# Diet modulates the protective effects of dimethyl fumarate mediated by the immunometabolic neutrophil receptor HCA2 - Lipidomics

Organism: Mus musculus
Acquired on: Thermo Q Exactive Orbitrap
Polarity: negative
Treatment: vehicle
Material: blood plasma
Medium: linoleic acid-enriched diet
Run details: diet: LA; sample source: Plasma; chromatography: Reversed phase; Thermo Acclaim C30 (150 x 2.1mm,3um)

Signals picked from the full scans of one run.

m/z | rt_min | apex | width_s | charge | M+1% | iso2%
680.622 | 17.36 | 7.8e6 | 11 | 1 | 47 | 11
634.616 | 17.36 | 4.5e6 | 11 | 1 | 46 | 11
670.593 | 17.36 | 2.0e6 | 13 | 1 | 45 | 34
697.612 | 17.36 | 1.7e6 | 13 | 1 | 44 | 11
873.710 | 17.46 | 1.4e6 | 17 | 1 | 57 | 16
960.748 | 17.63 | 1.5e6 | 15 | 1 | 62 | 21
682.640 | 17.78 | 1.5e6 | 11 | 1 | 48 | 11
694.638 | 17.95 | 1.8e7 | 12 | 1 | 48 | 12
648.632 | 17.95 | 1.0e7 | 12 | 1 | 48 | 12
684.609 | 17.95 | 4.6e6 | 12 | 1 | 46 | 33
711.628 | 17.95 | 3.4e6 | 12 | 1 | 47 | 11
696.654 | 18.33 | 3.5e6 | 9 | 1 | 48 | 12
650.649 | 18.33 | 1.9e6 | 9 | 1 | 48 | 11
686.626 | 18.33 | 1.1e6 | 9 | 1 | 49 | 33
708.655 | 18.51 | 1.4e6 | 11 | 1 | 48 | 14
988.779 | 18.51 | 1.3e6 | 11 | 1 | 62 | 29
588.901 | 19.61 | 1.2e6 | 26 | - | - | -
1565.966 | 20.01 | 2.3e6 | 11 | - | - | -
1465.973 | 20.01 | 1.5e6 | 11 | - | - | -
588.898 | 36.72 | 1.9e6 | 11 | 1 | 10 | 4
656.886 | 36.72 | 1.5e6 | 10 | 1 | 11 | 6
724.873 | 36.72 | 1.5e6 | 10 | 1 | 12 | 4
792.861 | 36.72 | 1.4e6 | 8 | 1 | 11 | 6
520.910 | 36.72 | 1.3e6 | 11 | 1 | 7 | 3
860.848 | 36.72 | 1.2e6 | 8 | 1 | 13 | 4
